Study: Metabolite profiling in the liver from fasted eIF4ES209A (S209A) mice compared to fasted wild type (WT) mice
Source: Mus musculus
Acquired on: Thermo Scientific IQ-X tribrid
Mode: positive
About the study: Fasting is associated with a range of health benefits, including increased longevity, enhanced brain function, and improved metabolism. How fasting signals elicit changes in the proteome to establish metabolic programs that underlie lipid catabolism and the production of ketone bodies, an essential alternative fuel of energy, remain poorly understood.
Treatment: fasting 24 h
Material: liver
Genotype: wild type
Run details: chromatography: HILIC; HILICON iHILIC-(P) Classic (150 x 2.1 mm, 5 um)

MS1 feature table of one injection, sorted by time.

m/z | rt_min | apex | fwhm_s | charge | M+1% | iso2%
245.083 | 7.34 | 2.2e5 | 12 | - | - | -
314.137 | 7.34 | 2.0e5 | 6 | - | - | -
91.052 | 7.34 | 1.7e5 | 7 | - | - | -
229.590 | 7.34 | 1.6e5 | 9 | - | - | -
268.052 | 7.34 | 1.4e5 | 9 | - | - | -
278.081 | 7.34 | 8.1e4 | 9 | - | - | -
126.066 | 7.34 | 7.5e4 | 19 | - | - | -
331.111 | 7.34 | 5.5e4 | 7 | - | - | -
184.090 | 7.34 | 5.5e4 | 9 | - | - | -
132.088 | 7.37 | 2.1e5 | 4 | - | - | -
280.092 | 7.42 | 5.3e5 | 10 | - | - | -
367.067 | 7.42 | 3.9e5 | 13 | - | - | -
296.066 | 7.42 | 1.1e5 | 9 | - | - | -
115.050 | 7.42 | 1.1e5 | 12 | - | - | -
226.084 | 7.42 | 6.9e4 | 13 | - | - | -
114.066 | 7.44 | 3.8e5 | 15 | - | - | -
183.044 | 7.44 | 3.5e5 | 7 | - | - | -
343.165 | 7.44 | 2.0e5 | 12 | - | - | -
369.062 | 7.44 | 1.4e5 | 12 | - | - | -
469.199 | 7.44 | 1.3e5 | 7 | - | - | -
125.000 | 7.44 | 1.3e5 | 6 | - | - | -
259.204 | 7.44 | 1.2e5 | 10 | - | - | -
132.477 | 7.44 | 1.1e5 | 10 | - | - | -
257.023 | 7.44 | 1.0e5 | 10 | - | - | -
131.679 | 7.44 | 8.1e4 | 10 | - | - | -
220.082 | 7.47 | 4.3e5 | 9 | - | - | -
545.178 | 7.47 | 2.5e5 | 7 | - | - | -
184.074 | 7.47 | 1.9e5 | 13 | - | - | -
118.050 | 7.47 | 7.9e4 | 10 | - | - | -
141.048 | 7.47 | 6.7e4 | 10 | - | - | -
111.025 | 7.47 | 5.6e4 | 7 | - | - | -
258.140 | 7.49 | 1.5e5 | 10 | - | - | -
337.101 | 7.49 | 1.5e5 | 7 | - | - | -
929.664 | 7.49 | 1.3e5 | 15 | - | - | -
929.864 | 7.49 | 1.1e5 | 16 | - | - | -
108.056 | 7.51 | 5.7e5 | 19 | 1 | 8 | -
684.163 | 7.51 | 3.0e5 | 7 | - | - | -
83.060 | 7.51 | 2.4e5 | 9 | - | - | -
158.081 | 7.51 | 1.9e5 | 10 | - | - | -
413.090 | 7.51 | 1.5e5 | 9 | - | - | -
168.066 | 7.51 | 1.4e5 | 6 | - | - | -
443.145 | 7.51 | 1.4e5 | 7 | - | - | -
106.086 | 7.51 | 1.3e5 | 10 | - | - | -
775.054 | 7.51 | 1.2e5 | 12 | - | - | -
525.160 | 7.51 | 9.8e4 | 6 | - | - | -
452.188 | 7.51 | 9.2e4 | 7 | - | - | -
399.091 | 7.51 | 9.1e4 | 6 | - | - | -
269.107 | 7.51 | 6.4e4 | 7 | - | - | -
326.031 | 7.51 | 5.8e4 | 7 | - | - | -
252.054 | 7.54 | 5.7e5 | 10 | - | - | -
204.098 | 7.54 | 4.8e5 | 7 | - | - | -
318.130 | 7.54 | 4.3e5 | 9 | - | - | -
210.089 | 7.54 | 4.1e5 | 7 | - | - | -
349.118 | 7.54 | 3.4e5 | 9 | - | - | -
310.057 | 7.54 | 3.2e5 | 9 | - | - | -
953.200 | 7.54 | 3.0e5 | 6 | 1 | 32 | -
72.018 | 7.54 | 2.7e5 | 9 | - | - | -
72.019 | 7.54 | 2.4e5 | 10 | - | - | -
202.071 | 7.54 | 2.1e5 | 7 | - | - | -
246.098 | 7.54 | 1.8e5 | 6 | - | - | -
700.157 | 7.54 | 1.8e5 | 6 | - | - | -
557.132 | 7.54 | 1.4e5 | 7 | - | - | -
190.119 | 7.54 | 1.3e5 | 7 | - | - | -
126.024 | 7.54 | 1.1e5 | 6 | - | - | -
200.068 | 7.54 | 1.0e5 | 7 | - | - | -
467.155 | 7.54 | 9.3e4 | 7 | - | - | -
74.014 | 7.54 | 5.8e4 | 6 | - | - | -
170.029 | 7.54 | 5.6e4 | 7 | - | - | -
192.033 | 7.54 | 5.5e4 | 6 | - | - | -
74.016 | 7.54 | 4.3e4 | 6 | - | - | -
275.124 | 7.56 | 3.3e5 | 6 | - | - | -
378.117 | 7.56 | 2.9e5 | 9 | - | - | -
929.462 | 7.56 | 1.3e5 | 9 | - | - | -
774.887 | 7.56 | 1.2e5 | 19 | - | - | -
117.066 | 7.56 | 8.7e4 | 7 | - | - | -
234.043 | 7.56 | 8.5e4 | 6 | - | - | -
338.156 | 7.56 | 6.9e4 | 6 | - | - | -
212.165 | 7.56 | 4.5e4 | 6 | - | - | -
559.159 | 7.59 | 3.9e5 | 9 | 1 | 23 | -
217.130 | 7.59 | 2.9e5 | 9 | - | - | -
88.039 | 7.59 | 2.7e5 | 7 | - | - | -
760.154 | 7.59 | 8.5e4 | 7 | - | - | -
290.121 | 7.59 | 7.9e4 | 6 | - | - | -
721.212 | 7.61 | 4.3e5 | 6 | 1 | 22 | -
87.019 | 7.61 | 3.0e5 | 12 | - | - | -
87.017 | 7.61 | 3.0e5 | 12 | - | - | -
247.093 | 7.61 | 2.2e5 | 9 | - | - | -
617.128 | 7.61 | 1.2e5 | 7 | - | - | -
295.114 | 7.61 | 1.2e5 | 10 | - | - | -
304.114 | 7.61 | 9.0e4 | 10 | - | - | -
775.223 | 7.61 | 7.3e4 | 10 | - | - | -
416.134 | 7.61 | 7.0e4 | 9 | - | - | -
70.570 | 7.61 | 6.4e4 | 9 | - | - | -
87.268 | 7.61 | 3.9e4 | 6 | - | - | -
326.109 | 7.63 | 1.7e5 | 10 | - | - | -
146.608 | 7.63 | 1.0e5 | 10 | - | - | -
370.053 | 7.63 | 9.9e4 | 14 | - | - | -
77.237 | 7.63 | 7.9e4 | 7 | - | - | -
137.059 | 7.63 | 3.7e4 | 28 | - | - | -
197.176 | 7.66 | 4.8e5 | 14 | 1 | 13 | -
